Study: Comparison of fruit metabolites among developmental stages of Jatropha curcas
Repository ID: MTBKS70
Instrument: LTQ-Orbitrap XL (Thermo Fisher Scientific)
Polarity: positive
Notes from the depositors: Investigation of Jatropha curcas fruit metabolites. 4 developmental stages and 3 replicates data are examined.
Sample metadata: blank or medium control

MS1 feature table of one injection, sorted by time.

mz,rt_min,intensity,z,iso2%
553.929,18.67,2.0e4,-,-
188.730,18.67,1.7e4,-,-
299.054,18.67,1.7e4,-,-
412.201,18.70,2.5e4,-,-
286.201,18.70,1.8e4,-,-
371.227,18.77,6.3e4,-,-
603.947,18.77,3.0e4,-,-
416.285,18.80,4.2e4,-,-
409.183,18.80,1.8e4,-,-
595.165,18.83,2.9e4,-,-
223.154,18.87,2.5e4,-,-
130.159,18.90,4.4e4,-,-
320.188,18.90,1.8e4,-,-
163.039,18.93,2.2e4,-,-
109.101,18.93,1.8e4,-,-
257.120,18.93,1.7e4,-,-
581.150,18.96,2.8e4,-,-
256.190,18.96,1.7e4,-,-
235.191,18.96,1.7e4,-,-
310.071,18.99,3.0e4,-,-
1104.705,18.99,2.0e4,-,-
548.596,18.99,1.9e4,-,-
290.196,19.02,1.9e4,-,-
270.191,19.06,3.2e4,-,-
314.217,19.06,2.3e4,-,-
430.264,19.06,2.2e4,-,-
239.204,19.06,2.1e4,-,-
684.202,19.06,1.8e4,-,-
196.091,19.06,1.7e4,-,-
294.155,19.06,1.7e4,-,-
1080.886,19.06,1.6e4,-,-
235.169,19.09,4.7e4,-,-
250.147,19.09,2.2e4,-,-
210.170,19.12,7.1e4,-,-
215.125,19.12,3.7e4,-,-
242.175,19.12,1.7e4,-,-
1080.551,19.12,1.7e4,-,-
235.188,19.15,2.1e4,-,-
534.936,19.15,2.1e4,-,-
1121.732,19.15,2.0e4,-,-
298.245,19.15,1.6e4,-,-
187.096,19.15,1.6e4,-,-
556.607,19.15,1.6e4,-,-
294.191,19.19,2.2e4,-,-
299.054,19.19,1.9e4,-,-
232.169,19.19,1.7e4,-,-
533.259,19.22,5.8e4,1,-
159.083,19.22,5.7e4,-,-
264.162,19.25,4.1e4,-,-
535.271,19.25,2.0e4,-,-
235.185,19.28,5.8e4,-,-
235.175,19.28,5.6e4,-,-
237.186,19.28,5.4e4,-,-
565.154,19.28,4.4e4,-,-
238.165,19.28,2.1e4,-,-
218.138,19.28,1.9e4,-,-
243.232,19.28,1.7e4,-,-
492.301,19.31,5.4e4,-,-
241.198,19.31,1.8e4,-,-
306.113,19.31,1.7e4,-,-
556.238,19.35,2.6e4,-,-
1133.741,19.38,1.7e4,-,-
158.000,19.41,1.6e4,-,-
338.066,19.44,3.0e4,-,-
219.105,19.44,2.6e4,-,-
427.378,19.44,1.6e4,-,-
235.175,19.48,4.5e4,-,-
570.324,19.48,2.0e4,-,-
188.728,19.48,1.8e4,-,-
257.211,19.48,1.8e4,-,-
201.094,19.54,6.0e4,-,-
417.082,19.54,4.4e4,-,-
237.019,19.57,5.3e4,-,-
217.163,19.57,1.8e4,-,-
415.253,19.61,6.7e4,-,-
460.311,19.61,6.0e4,-,-
453.209,19.61,2.5e4,-,-
570.218,19.61,2.4e4,-,-
412.209,19.61,2.1e4,-,-
326.305,19.61,1.7e4,-,-
235.191,19.61,1.6e4,-,-
250.209,19.61,1.6e4,-,-
191.128,19.64,1.9e4,-,-
459.184,19.64,1.7e4,-,-
558.254,19.70,1.9e4,-,-
724.208,19.70,1.7e4,-,-
401.159,19.73,3.9e4,-,-
278.178,19.73,3.6e4,-,-
231.159,19.77,1.6e4,-,-
235.186,19.83,5.5e4,-,-
267.180,19.83,3.5e4,-,-
284.206,19.83,3.1e4,-,-
464.126,19.83,2.1e4,-,-
603.947,19.83,2.1e4,3,-
197.081,19.86,1.9e4,-,-
236.131,19.89,3.1e4,-,-
534.936,19.89,2.5e4,-,-
373.113,19.89,2.5e4,-,-
474.290,19.93,1.6e4,-,-
587.136,19.96,4.6e4,-,-
